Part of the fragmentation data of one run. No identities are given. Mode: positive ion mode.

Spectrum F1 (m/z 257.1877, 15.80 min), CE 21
DOMINANT [>20%]: 257.188 | MINOR [<5%]: 59.908; 63.988; 195.013

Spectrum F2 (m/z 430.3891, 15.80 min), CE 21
DOMINANT [>20%]: 158.964 | INTERMEDIATE [5-20%]: 60.081; 64.977; 254.086; 311.293; 430.387 | MINOR [<5%]: 59.076; 84.055; 360.029

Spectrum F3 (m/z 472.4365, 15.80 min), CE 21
DOMINANT [>20%]: 102.128; 132.096; 172.111; 290.696; 297.715; 324.194; 337.938

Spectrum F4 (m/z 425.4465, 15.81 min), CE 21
DOMINANT [>20%]: 69.223; 73.932; 90.336; 95.748; 116.423; 121.903; 130.444; 177.583; 201.922; 247.555

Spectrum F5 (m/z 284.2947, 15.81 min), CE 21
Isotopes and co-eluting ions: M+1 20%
DOMINANT [>20%]: 284.295 | MINOR [<5%]: 88.076

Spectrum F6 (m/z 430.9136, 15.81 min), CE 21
DOMINANT [>20%]: 158.964 | INTERMEDIATE [5-20%]: 60.081; 64.977; 430.916 | MINOR [<5%]: 311.980; 396.162; 409.398; 410.700; 417.277

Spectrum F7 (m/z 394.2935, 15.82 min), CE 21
DOMINANT [>20%]: 90.973; 93.910; 149.023; 150.027; 151.029; 177.065; 209.117; 394.296

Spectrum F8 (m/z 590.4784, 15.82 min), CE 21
DOMINANT [>20%]: 102.128 | INTERMEDIATE [5-20%]: 84.044; 131.853; 270.131; 480.705; 574.700

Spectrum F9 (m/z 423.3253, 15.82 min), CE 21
DOMINANT [>20%]: 423.326 | INTERMEDIATE [5-20%]: 78.071; 107.852; 164.112; 191.106; 213.947; 355.157; 368.272; 410.767

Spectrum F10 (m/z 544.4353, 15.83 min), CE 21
DOMINANT [>20%]: 155.830; 158.964; 227.083; 262.907; 467.751

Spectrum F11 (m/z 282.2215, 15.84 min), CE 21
DOMINANT [>20%]: 282.222 | MINOR [<5%]: 208.960; 215.747; 226.791; 246.753; 253.747

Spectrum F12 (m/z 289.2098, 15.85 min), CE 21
DOMINANT [>20%]: 88.112; 203.086 | INTERMEDIATE [5-20%]: 61.069; 61.997; 71.992; 127.165

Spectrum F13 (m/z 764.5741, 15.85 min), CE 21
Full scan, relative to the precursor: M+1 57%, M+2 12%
DOMINANT [>20%]: 102.128; 103.131 | INTERMEDIATE [5-20%]: 314.106; 519.095

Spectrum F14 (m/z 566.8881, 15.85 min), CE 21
DOMINANT [>20%]: 59.976; 64.978; 94.116; 158.964; 200.097; 224.943; 281.295; 282.279; 283.282; 299.305; 300.308; 310.310; 310.330; 311.314; 328.342; 430.914; 496.273

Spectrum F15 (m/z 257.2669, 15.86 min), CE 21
DOMINANT [>20%]: 257.267 | MINOR [<5%]: 97.911; 191.862; 194.009; 195.012; 196.006

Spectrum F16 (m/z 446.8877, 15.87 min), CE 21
DOMINANT [>20%]: 149.023; 174.938; 188.970

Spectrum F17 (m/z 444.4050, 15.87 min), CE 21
DOMINANT [>20%]: 67.009; 74.096; 75.105; 82.092; 116.008; 121.006; 359.028; 369.719; 427.113

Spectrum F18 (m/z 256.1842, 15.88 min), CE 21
DOMINANT [>20%]: 256.184 | MINOR [<5%]: 125.107; 157.079; 194.009

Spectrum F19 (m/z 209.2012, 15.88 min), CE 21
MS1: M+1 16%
DOMINANT [>20%]: 209.201 | MINOR [<5%]: 149.023; 167.034

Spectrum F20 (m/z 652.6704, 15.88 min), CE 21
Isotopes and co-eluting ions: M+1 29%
DOMINANT [>20%]: 88.112 | INTERMEDIATE [5-20%]: 80.064; 285.811; 337.148

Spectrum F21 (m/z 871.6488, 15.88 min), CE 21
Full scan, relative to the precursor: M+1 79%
DOMINANT [>20%]: 209.201 | INTERMEDIATE [5-20%]: 114.019; 171.801; 235.169; 257.933; 300.828; 334.022; 503.821; 712.388

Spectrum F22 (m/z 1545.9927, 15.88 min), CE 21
DOMINANT [>20%]: 165.753; 173.297; 174.105; 212.285; 227.238; 360.822; 384.278; 509.329; 979.505

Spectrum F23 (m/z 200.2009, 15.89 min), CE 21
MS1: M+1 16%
DOMINANT [>20%]: 140.143; 200.201

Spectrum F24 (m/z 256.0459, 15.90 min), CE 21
DOMINANT [>20%]: 194.009; 256.046 | INTERMEDIATE [5-20%]: 125.107

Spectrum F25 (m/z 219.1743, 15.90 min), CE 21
DOMINANT [>20%]: 219.174 | MINOR [<5%]: 133.046; 177.091

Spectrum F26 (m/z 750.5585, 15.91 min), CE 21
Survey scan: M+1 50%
DOMINANT [>20%]: 88.112; 750.558 | MINOR [<5%]: 551.329; 607.391; 663.455

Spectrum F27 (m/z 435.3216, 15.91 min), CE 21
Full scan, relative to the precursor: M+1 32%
DOMINANT [>20%]: 60.041; 165.206; 287.851; 343.876; 392.999; 435.326

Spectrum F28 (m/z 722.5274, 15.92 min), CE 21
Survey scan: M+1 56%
DOMINANT [>20%]: 607.390; 663.453; 722.526 | INTERMEDIATE [5-20%]: 495.264; 551.328 | MINOR [<5%]: 83.078; 107.983; 158.870; 167.190; 309.987; 331.665; 397.113; 528.799

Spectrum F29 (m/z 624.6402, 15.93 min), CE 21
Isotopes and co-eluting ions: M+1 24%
DOMINANT [>20%]: 88.112; 624.636 | INTERMEDIATE [5-20%]: 80.948; 87.965; 97.881; 221.085; 239.096; 281.294; 285.314; 295.104; 299.307; 413.486; 472.829; 537.537; 565.568; 580.771

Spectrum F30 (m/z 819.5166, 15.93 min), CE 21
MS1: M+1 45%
DOMINANT [>20%]: 103.087; 156.175; 157.178; 207.132; 226.171; 335.046

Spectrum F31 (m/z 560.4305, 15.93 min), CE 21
DOMINANT [>20%]: 158.964; 170.154; 191.861; 376.871; 541.016

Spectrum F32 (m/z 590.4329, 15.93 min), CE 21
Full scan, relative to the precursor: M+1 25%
DOMINANT [>20%]: 102.128; 590.432 | INTERMEDIATE [5-20%]: 63.040; 73.926; 92.032; 93.072; 110.927; 192.829; 202.066; 305.125; 337.914; 383.372; 501.376; 531.071

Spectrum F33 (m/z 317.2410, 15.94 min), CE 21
DOMINANT [>20%]: 102.128 | INTERMEDIATE [5-20%]: 56.958; 59.955; 116.975; 195.027

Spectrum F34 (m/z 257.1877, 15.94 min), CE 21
DOMINANT [>20%]: 257.188 | MINOR [<5%]: 80.936; 81.051; 88.088; 195.013

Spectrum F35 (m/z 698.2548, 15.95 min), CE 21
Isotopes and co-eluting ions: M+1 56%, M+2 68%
DOMINANT [>20%]: 83.019; 126.949; 162.827; 221.084; 225.043; 239.094; 295.104; 300.720; 356.995; 362.432; 369.119; 461.827; 624.819; 698.253

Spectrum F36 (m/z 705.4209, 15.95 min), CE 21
DOMINANT [>20%]: 81.972; 91.015; 100.001; 290.975; 317.230; 336.858; 349.147

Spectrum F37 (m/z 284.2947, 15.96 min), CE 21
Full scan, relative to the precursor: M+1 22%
DOMINANT [>20%]: 284.295 | MINOR [<5%]: 284.055

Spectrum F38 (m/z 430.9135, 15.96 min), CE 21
DOMINANT [>20%]: 158.964 | INTERMEDIATE [5-20%]: 60.081; 64.977; 430.913 | MINOR [<5%]: 68.091; 115.988; 127.037; 136.075; 141.839; 158.079; 188.845; 216.882; 221.871; 317.317

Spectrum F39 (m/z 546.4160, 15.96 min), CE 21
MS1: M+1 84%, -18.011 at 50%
DOMINANT [>20%]: 60.982; 156.139; 180.171; 190.874; 193.220; 304.891; 322.160; 398.289; 443.971

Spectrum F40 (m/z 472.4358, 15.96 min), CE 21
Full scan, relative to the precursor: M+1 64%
DOMINANT [>20%]: 102.128; 106.859; 122.158; 288.144; 371.774; 414.268; 448.084; 464.285

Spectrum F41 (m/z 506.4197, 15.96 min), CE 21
DOMINANT [>20%]: 116.107; 259.088; 360.029; 421.485

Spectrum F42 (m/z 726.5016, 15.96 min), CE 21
DOMINANT [>20%]: 102.128; 726.505 | INTERMEDIATE [5-20%]: 217.235; 403.927; 423.856; 426.331; 586.939; 629.179; 659.603

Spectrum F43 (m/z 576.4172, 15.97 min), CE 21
DOMINANT [>20%]: 88.112; 102.128; 154.844; 322.314; 396.030; 490.170; 525.043

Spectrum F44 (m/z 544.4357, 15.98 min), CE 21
DOMINANT [>20%]: 65.063; 71.964; 74.100; 103.032; 189.075; 217.788; 259.215; 315.167; 340.092; 421.855; 445.685; 533.025

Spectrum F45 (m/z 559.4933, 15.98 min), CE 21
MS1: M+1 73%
DOMINANT [>20%]: 78.950; 171.810; 274.009; 360.181; 438.746; 475.401; 517.445

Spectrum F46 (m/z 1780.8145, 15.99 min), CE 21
DOMINANT [>20%]: 197.164; 258.858; 326.053; 701.346

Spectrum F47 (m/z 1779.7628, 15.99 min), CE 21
DOMINANT [>20%]: 150.030; 171.024; 194.070; 211.758; 655.955; 740.894; 1765.600

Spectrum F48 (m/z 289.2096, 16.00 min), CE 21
DOMINANT [>20%]: 88.112 | INTERMEDIATE [5-20%]: 76.032; 94.931; 116.047; 116.053; 132.828; 190.161; 202.850

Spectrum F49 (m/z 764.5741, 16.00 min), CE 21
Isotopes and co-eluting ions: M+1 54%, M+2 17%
DOMINANT [>20%]: 102.128; 764.573 | MINOR [<5%]: 607.390; 663.452

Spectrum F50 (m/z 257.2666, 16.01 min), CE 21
DOMINANT [>20%]: 257.267 | MINOR [<5%]: 59.939; 100.004; 189.868; 195.013; 196.005; 199.983; 212.766

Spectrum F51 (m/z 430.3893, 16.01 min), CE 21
DOMINANT [>20%]: 158.964 | INTERMEDIATE [5-20%]: 60.081; 64.977; 311.295; 360.031; 430.389 | MINOR [<5%]: 59.894; 59.997; 68.050; 307.037

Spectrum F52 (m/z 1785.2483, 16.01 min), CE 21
DOMINANT [>20%]: 167.751; 896.885; 966.427; 1569.245; 1760.849

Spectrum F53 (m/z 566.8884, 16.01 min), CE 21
DOMINANT [>20%]: 89.081; 130.998; 138.834; 148.842; 152.032; 158.964; 182.046; 223.994; 246.805; 282.279; 282.299; 283.282; 299.306; 300.309; 309.327; 310.311; 311.313; 327.337; 328.340; 430.912; 467.084

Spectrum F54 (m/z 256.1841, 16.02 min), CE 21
DOMINANT [>20%]: 256.184 | MINOR [<5%]: 88.076; 125.107; 194.009

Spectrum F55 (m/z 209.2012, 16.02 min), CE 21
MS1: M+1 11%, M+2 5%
DOMINANT [>20%]: 209.201 | MINOR [<5%]: 149.023; 167.034

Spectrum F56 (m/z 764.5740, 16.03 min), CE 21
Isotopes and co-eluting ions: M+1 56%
DOMINANT [>20%]: 102.128 | INTERMEDIATE [5-20%]: 103.131; 156.995; 221.161; 227.814; 409.216; 760.002

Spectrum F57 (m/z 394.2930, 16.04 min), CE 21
DOMINANT [>20%]: 60.918; 151.028; 209.117; 278.191; 363.720; 386.770

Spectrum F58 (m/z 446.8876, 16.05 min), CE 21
DOMINANT [>20%]: 52.273; 59.452; 72.349; 77.431; 78.324; 105.195; 114.754; 115.971; 117.566; 149.024; 169.670; 174.939; 303.665; 359.582

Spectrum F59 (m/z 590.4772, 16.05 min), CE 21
DOMINANT [>20%]: 102.128 | INTERMEDIATE [5-20%]: 72.018; 78.996; 114.995; 116.849; 147.998; 247.856; 393.309; 478.480; 511.120

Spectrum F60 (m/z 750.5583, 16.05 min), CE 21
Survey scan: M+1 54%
DOMINANT [>20%]: 88.112; 750.558 | MINOR [<5%]: 551.330; 607.390; 663.453

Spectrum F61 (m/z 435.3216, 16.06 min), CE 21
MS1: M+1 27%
DOMINANT [>20%]: 99.115; 137.062; 165.817; 257.918; 276.113; 435.325

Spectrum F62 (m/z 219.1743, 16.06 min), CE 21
DOMINANT [>20%]: 219.174 | MINOR [<5%]: 73.054; 87.012; 173.970; 179.795

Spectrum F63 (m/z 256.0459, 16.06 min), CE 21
DOMINANT [>20%]: 194.009; 256.046 | INTERMEDIATE [5-20%]: 125.107; 174.106

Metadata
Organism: Homo sapiens; human cytomegalovirus
Instrument: Thermo Orbitrap Exploris 240
Sample: time: 72 hours post infection; treatment: HCMV infection with vehicle (water); method: positive mode, reversed phase C18; material: cultured primary fibroblast cells; strain: primary human foreskin fibroblasts (HFF); dna synthesis inhibtor: H20 Time
Project: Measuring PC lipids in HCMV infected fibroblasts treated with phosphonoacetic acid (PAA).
